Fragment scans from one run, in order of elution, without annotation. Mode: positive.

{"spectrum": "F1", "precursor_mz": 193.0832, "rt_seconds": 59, "ms2": [[193.084, 999], [135.043, 344], [152.064, 197], [164.985, 187], [150.935, 177], [102.051, 157], [188.931, 157], [113.963, 148], [119.978, 148], [180.954, 148], [171.017, 143], [136.953, 138], [148.028, 128], [133.062, 123]]}

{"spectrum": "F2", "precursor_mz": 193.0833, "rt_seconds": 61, "ms2": [[193.084, 999], [135.046, 437], [89.060, 378], [151.092, 378], [166.943, 319], [134.059, 294], [150.932, 277], [146.061, 260], [181.072, 210], [155.975, 193], [150.090, 176], [182.991, 176]]}

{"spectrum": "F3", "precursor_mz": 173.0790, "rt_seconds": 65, "ms2": [[173.078, 999], [150.011, 200], [148.977, 122], [149.941, 96], [103.957, 88], [122.018, 88], [84.960, 86], [131.927, 84], [131.072, 80], [140.953, 78], [90.904, 70], [143.978, 68], [125.988, 66], [149.988, 66], [109.094, 64], [130.967, 62], [155.106, 60]]}

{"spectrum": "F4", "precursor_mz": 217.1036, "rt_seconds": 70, "ms2": [[217.105, 999], [144.081, 230], [183.181, 153], [97.066, 146], [101.072, 146], [149.964, 146], [100.986, 131], [81.069, 128], [209.030, 120], [180.097, 109], [152.025, 98], [207.055, 98], [130.069, 91], [83.050, 87], [176.972, 87]]}

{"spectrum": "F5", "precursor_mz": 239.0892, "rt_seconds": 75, "ms2": [[239.089, 999], [181.952, 245], [216.028, 245], [214.934, 206], [89.059, 139], [159.968, 121], [176.128, 121], [228.016, 109], [224.898, 103], [236.935, 100], [191.019, 97], [194.123, 97], [81.068, 94], [170.934, 94], [133.040, 91], [171.919, 91], [133.084, 88], [184.988, 85], [204.943, 82], [198.134, 67], [221.061, 64], [215.003, 51], [169.906, 48], [215.025, 33]]}

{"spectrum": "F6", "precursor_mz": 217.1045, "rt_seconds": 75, "ms2": [[217.105, 999], [192.975, 157], [89.062, 115], [157.089, 109], [100.994, 98], [101.059, 98], [156.977, 95], [129.019, 89], [136.929, 74], [144.980, 71], [164.908, 65], [189.054, 50], [203.789, 41]]}

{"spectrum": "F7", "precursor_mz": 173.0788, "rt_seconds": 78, "ms2": [[173.078, 999], [150.015, 185], [150.062, 162], [167.947, 147], [149.963, 108], [131.927, 95], [149.949, 77], [149.994, 70], [104.008, 67], [112.950, 64], [148.976, 64], [148.943, 57], [113.058, 49], [126.927, 49], [114.967, 46]]}

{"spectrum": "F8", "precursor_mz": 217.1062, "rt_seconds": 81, "ms2": [[217.106, 999], [157.085, 182], [114.969, 137], [145.962, 137], [129.056, 125], [130.999, 110], [173.080, 91]]}

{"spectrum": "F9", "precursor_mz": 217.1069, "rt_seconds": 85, "ms2": [[217.106, 999], [173.083, 203], [97.060, 132], [133.924, 132], [111.039, 125], [156.176, 125], [118.067, 122], [173.057, 95], [132.976, 84], [199.130, 78], [142.159, 74]]}

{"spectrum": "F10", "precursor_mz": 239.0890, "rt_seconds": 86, "ms2": [[239.092, 999], [214.926, 111], [181.952, 109], [139.035, 79], [127.039, 77], [198.963, 69], [133.086, 67], [175.127, 67], [219.929, 67], [96.091, 63], [215.918, 46], [133.015, 36], [188.918, 33]]}

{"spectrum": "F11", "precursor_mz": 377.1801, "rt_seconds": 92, "ms2": [[377.179, 999], [337.190, 104], [270.916, 93], [335.175, 82], [342.074, 63], [165.006, 60], [326.889, 56], [121.964, 54], [203.987, 53], [256.943, 53], [349.781, 51], [196.012, 48], [268.974, 46], [326.108, 46], [328.886, 46], [375.307, 46], [133.087, 45], [331.142, 45], [280.961, 43], [228.204, 39], [375.224, 34], [149.941, 32], [297.158, 32], [315.078, 29], [337.163, 29], [355.191, 29], [288.962, 17]]}

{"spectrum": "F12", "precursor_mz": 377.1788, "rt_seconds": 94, "ms2": [[377.175, 999], [355.189, 165], [329.151, 80], [269.724, 74], [350.818, 73], [349.012, 67], [97.103, 62], [178.085, 59], [320.871, 58], [158.055, 53], [319.155, 53], [237.936, 52], [331.155, 52], [347.180, 52], [228.038, 50], [185.901, 49], [333.246, 47], [157.083, 46], [263.052, 46], [239.072, 45], [271.940, 45], [351.158, 45], [99.042, 43], [149.025, 42], [219.208, 40], [214.869, 37], [225.884, 37], [261.236, 36], [233.162, 34], [304.111, 33], [139.019, 31], [287.134, 31], [228.949, 30], [81.068, 28], [235.142, 28], [244.094, 28]]}

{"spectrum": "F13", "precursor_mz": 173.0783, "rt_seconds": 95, "ms2": [[173.076, 999], [150.013, 506], [155.066, 190], [126.995, 148], [122.017, 123], [130.967, 120], [131.975, 109], [125.988, 98], [136.954, 88], [149.957, 60], [125.950, 49]]}

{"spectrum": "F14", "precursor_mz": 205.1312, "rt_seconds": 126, "ms2": [[205.130, 999], [178.119, 675], [196.136, 259], [90.950, 141], [184.957, 108], [184.924, 102]]}

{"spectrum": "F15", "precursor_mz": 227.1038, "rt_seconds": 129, "ms2": [[227.103, 999], [189.045, 124], [207.054, 111], [225.064, 96], [163.016, 91], [161.062, 79], [146.964, 75], [81.034, 70], [163.911, 60], [105.931, 59], [96.964, 52], [90.948, 48], [139.051, 48], [148.058, 45], [135.113, 42], [163.940, 42], [174.072, 42], [123.082, 37], [223.019, 33], [114.973, 29], [181.046, 28], [181.953, 23], [182.208, 15]]}

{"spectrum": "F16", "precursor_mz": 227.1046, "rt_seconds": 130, "ms2": [[227.105, 999], [161.070, 140], [205.091, 108], [163.025, 103], [139.053, 100], [163.940, 99], [204.965, 83], [207.059, 81], [189.043, 73], [148.061, 71], [209.159, 55], [144.965, 52], [179.955, 52], [183.075, 52], [100.969, 49], [137.010, 49], [168.931, 44], [156.890, 42], [121.099, 41], [154.026, 35], [135.943, 26]]}

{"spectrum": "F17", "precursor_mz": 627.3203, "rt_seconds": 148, "ms2": [[627.320, 999], [569.313, 72], [570.318, 35], [625.301, 11], [525.271, 8], [175.097, 8], [407.191, 7], [539.260, 6], [624.308, 6], [451.230, 6]]}

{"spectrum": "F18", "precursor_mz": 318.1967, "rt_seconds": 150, "ms2": [[89.060, 999], [133.085, 800], [80.055, 282], [124.080, 272], [177.113, 272], [102.067, 206], [155.098, 161], [87.046, 98], [134.088, 77], [107.073, 72], [221.141, 69], [90.063, 68], [301.159, 67], [316.155, 63], [146.094, 55], [103.070, 54], [120.083, 38], [213.099, 35], [169.072, 33], [246.136, 30], [227.122, 29], [289.165, 27], [151.094, 26], [192.079, 26], [199.081, 26], [247.167, 24], [283.172, 24], [123.069, 24], [265.159, 24], [300.072, 23], [158.079, 23], [289.060, 23], [193.051, 22], [260.967, 21], [177.079, 21], [188.072, 21]]}

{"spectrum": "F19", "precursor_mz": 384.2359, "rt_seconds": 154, "ms2": [[89.059, 999], [133.085, 836], [102.068, 253], [177.112, 224], [124.080, 217], [80.055, 195], [155.101, 105], [87.043, 74], [146.095, 54], [90.063, 52], [221.138, 47], [134.088, 43], [175.099, 37], [166.091, 30], [111.076, 29], [178.116, 28], [239.153, 27], [168.109, 26], [144.076, 24], [142.089, 23], [109.060, 21]]}

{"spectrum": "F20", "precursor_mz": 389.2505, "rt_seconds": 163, "ms2": [[389.250, 999], [387.199, 639], [89.059, 121], [124.082, 84], [133.083, 69], [102.068, 60], [327.129, 42], [177.110, 31], [221.139, 23], [111.075, 23], [387.147, 22], [80.051, 18], [97.104, 18], [283.250, 18], [327.095, 18], [85.028, 16], [267.100, 16], [325.146, 16], [225.115, 16], [209.077, 16], [261.096, 16], [241.175, 15], [101.059, 15], [144.074, 15], [137.093, 14], [302.082, 14], [331.197, 14], [166.087, 14], [264.120, 14], [86.094, 14], [96.086, 14], [122.024, 14], [205.088, 13], [197.132, 13], [295.078, 13], [355.185, 13]]}

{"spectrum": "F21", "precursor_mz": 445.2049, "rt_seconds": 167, "ms2": [[445.203, 999], [89.059, 125], [133.085, 92], [275.110, 72], [124.082, 71], [177.112, 57], [387.205, 55], [87.045, 38], [305.170, 35], [443.229, 35], [115.035, 30], [225.185, 30], [131.071, 28], [325.179, 23], [443.184, 22], [371.137, 22], [112.051, 21], [282.178, 21], [160.054, 20], [262.133, 19], [182.081, 19], [233.192, 19], [269.136, 19], [79.056, 18], [207.207, 18], [425.213, 18], [236.141, 17], [185.115, 17], [135.095, 17], [135.120, 17], [227.092, 17], [381.153, 17], [221.073, 16], [163.038, 16], [215.125, 16], [229.135, 16]]}

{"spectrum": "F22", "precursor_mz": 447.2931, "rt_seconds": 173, "ms2": [[447.295, 999], [445.243, 654], [133.088, 39], [89.059, 38], [215.130, 38], [87.044, 29], [93.069, 26], [91.054, 26], [288.112, 24], [243.131, 23], [278.143, 21], [164.112, 19], [302.127, 18], [163.095, 18], [256.095, 18], [369.112, 18], [99.039, 17], [333.076, 17], [121.078, 17], [205.198, 16], [185.136, 16], [283.171, 16], [163.156, 15], [347.163, 15], [427.742, 15], [303.179, 15], [125.057, 14], [152.145, 14], [204.135, 14], [218.135, 14], [115.059, 14], [195.116, 14], [209.112, 14], [443.908, 14], [199.099, 13], [102.066, 13]]}

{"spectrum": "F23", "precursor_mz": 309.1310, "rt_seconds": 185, "ms2": [[309.128, 999], [249.112, 299], [181.065, 104], [156.079, 83], [165.064, 83], [142.072, 79], [307.156, 74], [213.021, 72], [107.087, 70], [122.061, 60], [248.122, 60], [194.094, 53], [182.148, 39], [151.096, 32]]}

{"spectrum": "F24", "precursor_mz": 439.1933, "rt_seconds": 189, "ms2": [[439.193, 999], [379.169, 407], [177.128, 93], [319.152, 88], [119.083, 80], [157.123, 67], [111.079, 64], [95.050, 55], [133.094, 53], [321.165, 53], [161.134, 52], [81.067, 50], [437.137, 50], [120.082, 47], [145.099, 44], [437.169, 44], [238.150, 43], [259.114, 43], [357.232, 43], [437.243, 41], [156.150, 40], [111.053, 38], [112.029, 38], [210.114, 38], [359.223, 36], [411.222, 36], [237.155, 33], [381.185, 33], [174.137, 31], [236.081, 30], [381.145, 30], [79.057, 29], [121.107, 29], [169.120, 29], [405.071, 29], [89.058, 28]]}

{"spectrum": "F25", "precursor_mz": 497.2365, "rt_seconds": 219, "ms2": [[495.257, 999], [497.237, 974], [437.217, 216], [171.137, 130], [435.230, 119], [133.100, 82], [175.148, 78], [95.085, 77], [317.175, 56], [375.213, 54], [436.236, 52], [377.194, 47], [119.084, 42], [315.193, 38], [101.058, 36], [89.060, 35], [121.101, 33], [257.143, 33], [147.117, 29], [93.069, 26], [145.104, 23], [261.180, 21]]}

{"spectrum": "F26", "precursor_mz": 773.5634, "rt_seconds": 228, "ms2": [[693.480, 999], [117.090, 689], [175.131, 401], [233.176, 292], [694.478, 204], [695.475, 136], [115.074, 102], [419.188, 86], [101.098, 85], [176.138, 83], [437.189, 65], [769.371, 65], [99.079, 64], [269.208, 63], [728.360, 62], [770.383, 61], [401.155, 60], [689.521, 60], [234.182, 56], [420.200, 56], [709.338, 56], [694.004, 54], [349.260, 51], [771.442, 51], [204.103, 50], [292.223, 49], [688.499, 47], [727.367, 47], [696.485, 46], [171.130, 43], [221.139, 42], [214.211, 41], [630.421, 41], [109.099, 40], [243.124, 40], [231.164, 39]]}

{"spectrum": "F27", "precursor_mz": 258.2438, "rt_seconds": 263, "ms2": [[258.243, 999], [230.250, 127], [240.232, 123], [231.250, 63], [186.220, 25], [212.243, 20], [233.898, 19], [225.887, 17], [119.083, 16], [123.116, 15], [212.196, 15], [182.010, 13], [85.090, 13], [139.109, 12], [149.125, 8], [131.084, 6], [233.864, 6]]}

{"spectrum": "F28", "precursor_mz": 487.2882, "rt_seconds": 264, "ms2": [[487.289, 999], [227.200, 964], [89.059, 219], [133.084, 141], [228.204, 129], [183.175, 71], [121.066, 62], [177.111, 60], [87.044, 52], [85.101, 44], [144.080, 44], [124.081, 39], [102.067, 37], [484.310, 34], [485.309, 31], [109.101, 26], [229.204, 26], [95.086, 25], [166.090, 22], [188.107, 22], [90.063, 21], [81.073, 20], [305.246, 20]]}

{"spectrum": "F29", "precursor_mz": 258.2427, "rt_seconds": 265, "ms2": [[258.243, 999], [230.249, 269], [240.230, 116], [212.237, 25], [85.102, 23], [231.262, 16], [230.208, 13], [81.068, 12], [252.940, 11], [231.093, 7]]}

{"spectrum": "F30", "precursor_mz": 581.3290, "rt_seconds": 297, "ms2": [[227.201, 999], [581.330, 495], [228.203, 163], [579.347, 121], [461.291, 59], [521.308, 56], [401.267, 55], [255.230, 44], [133.086, 38], [95.085, 32], [121.100, 24], [177.113, 24], [81.071, 24], [519.326, 23]]}

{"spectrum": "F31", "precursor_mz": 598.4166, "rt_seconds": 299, "ms2": [[227.201, 999], [598.416, 171], [228.203, 149], [89.060, 25], [595.330, 22], [595.375, 22], [133.085, 21]]}

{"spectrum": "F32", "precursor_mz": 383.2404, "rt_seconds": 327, "ms2": [[383.240, 999], [381.261, 288], [381.223, 72], [192.183, 56], [163.151, 53], [160.077, 45], [110.106, 44], [197.053, 41], [322.245, 40], [121.108, 39], [128.080, 37], [81.072, 36], [242.220, 36], [255.231, 36], [322.167, 34], [146.096, 31], [107.085, 30], [119.084, 29], [268.174, 27], [303.259, 27], [381.349, 22], [381.305, 19], [297.240, 18]]}

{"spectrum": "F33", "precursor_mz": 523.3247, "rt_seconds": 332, "ms2": [[523.323, 999], [283.264, 909], [89.059, 242], [133.085, 235], [284.268, 140], [521.345, 138], [463.301, 94], [177.110, 65], [269.243, 62], [109.102, 53], [107.085, 45], [464.302, 45], [99.079, 42], [124.081, 42], [87.045, 39], [239.231, 39], [401.307, 37], [191.182, 35], [403.280, 35], [85.102, 34], [102.067, 33], [404.282, 29], [146.092, 28], [221.134, 28], [81.072, 27], [202.138, 25], [331.199, 25], [347.295, 24], [95.083, 24], [118.097, 24], [103.041, 23], [199.127, 23], [151.152, 21], [449.809, 21]]}

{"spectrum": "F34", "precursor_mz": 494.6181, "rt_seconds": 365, "ms2": [[89.098, 999], [477.584, 809], [133.144, 789], [239.251, 471], [95.125, 337], [177.185, 264], [87.080, 162], [221.235, 149], [286.129, 143], [283.304, 134], [186.144, 119], [491.559, 115], [83.119, 112], [205.166, 112], [90.099, 108], [293.229, 106], [284.081, 104], [91.114, 99], [280.104, 99], [282.343, 95], [81.104, 91], [243.224, 91], [285.064, 91], [286.181, 82], [161.204, 78], [209.213, 78], [291.360, 78], [367.354, 78]]}

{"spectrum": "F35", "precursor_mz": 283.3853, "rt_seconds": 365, "ms2": [[81.105, 999], [109.146, 845], [100.120, 756], [215.203, 730], [107.134, 551], [232.189, 551], [153.199, 525], [133.012, 512], [223.218, 512], [230.222, 487], [135.174, 474], [97.106, 461], [108.133, 461], [111.128, 461], [121.156, 461], [229.223, 461], [252.239, 448], [149.175, 423], [87.080, 410], [93.110, 397], [95.124, 397], [224.220, 384], [145.079, 359], [143.151, 333], [127.163, 282], [237.292, 269], [177.186, 256]]}

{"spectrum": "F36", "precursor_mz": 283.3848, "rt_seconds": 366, "ms2": [[156.205, 999], [133.156, 932], [142.184, 853], [252.238, 629], [268.821, 629], [100.117, 494], [109.147, 471], [168.152, 471], [98.132, 460], [81.104, 449], [97.108, 449], [264.254, 404], [153.193, 393], [231.217, 393], [178.133, 382], [252.730, 382], [233.208, 370], [155.177, 303], [215.198, 247], [107.130, 236], [243.161, 202], [139.173, 135], [113.009, 123]]}

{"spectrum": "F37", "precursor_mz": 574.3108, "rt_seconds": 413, "ms2": [[571.416, 999], [116.016, 917], [574.311, 629], [543.270, 519], [572.420, 280], [100.021, 207], [445.195, 181], [518.249, 145], [361.140, 137], [147.116, 104], [459.304, 93], [403.235, 89], [347.174, 86], [242.990, 84], [389.133, 81], [291.116, 74], [368.145, 64], [117.019, 62], [259.170, 60], [544.269, 58], [211.034, 56], [431.147, 50], [299.048, 47], [417.209, 46], [487.209, 40], [362.148, 40], [305.076, 39], [519.252, 38], [203.107, 36], [227.202, 35], [235.053, 33], [317.319, 30], [446.203, 29], [260.174, 28], [404.246, 27], [292.125, 27]]}

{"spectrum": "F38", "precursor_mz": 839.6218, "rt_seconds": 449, "ms2": [[227.201, 999], [228.204, 142], [837.681, 123], [199.170, 84], [255.233, 72], [283.264, 38], [171.139, 32], [359.277, 22]]}

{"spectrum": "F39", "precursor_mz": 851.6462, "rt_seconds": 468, "ms2": [[255.232, 999], [227.201, 976], [256.235, 174], [228.204, 145]]}

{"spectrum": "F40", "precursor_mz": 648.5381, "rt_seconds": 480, "ms2": [[227.200, 999], [648.541, 343], [228.208, 176], [255.230, 109], [283.265, 84], [171.140, 72], [311.293, 50], [199.169, 41], [264.272, 40], [175.131, 39], [229.210, 38], [365.269, 37], [119.083, 34], [117.090, 33], [350.346, 28], [243.137, 26], [646.177, 26], [115.115, 25], [132.087, 23], [226.158, 23], [121.065, 22], [369.354, 22], [613.333, 22], [95.082, 22], [348.363, 22], [109.099, 21]]}

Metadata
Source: Homo sapiens
MS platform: maXis
Preparation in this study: Fecal swab heads extracted with 90% ethanol-water, sonicated, dried and resuspended; reverse-phase C18 UHPLC on Bruker Impact HD qTOF, positive ESI, data-dependent MS/MS.
This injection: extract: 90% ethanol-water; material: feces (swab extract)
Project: AMG Veg 500 09222016
Keywords: fecal, American Gut, plant eaters
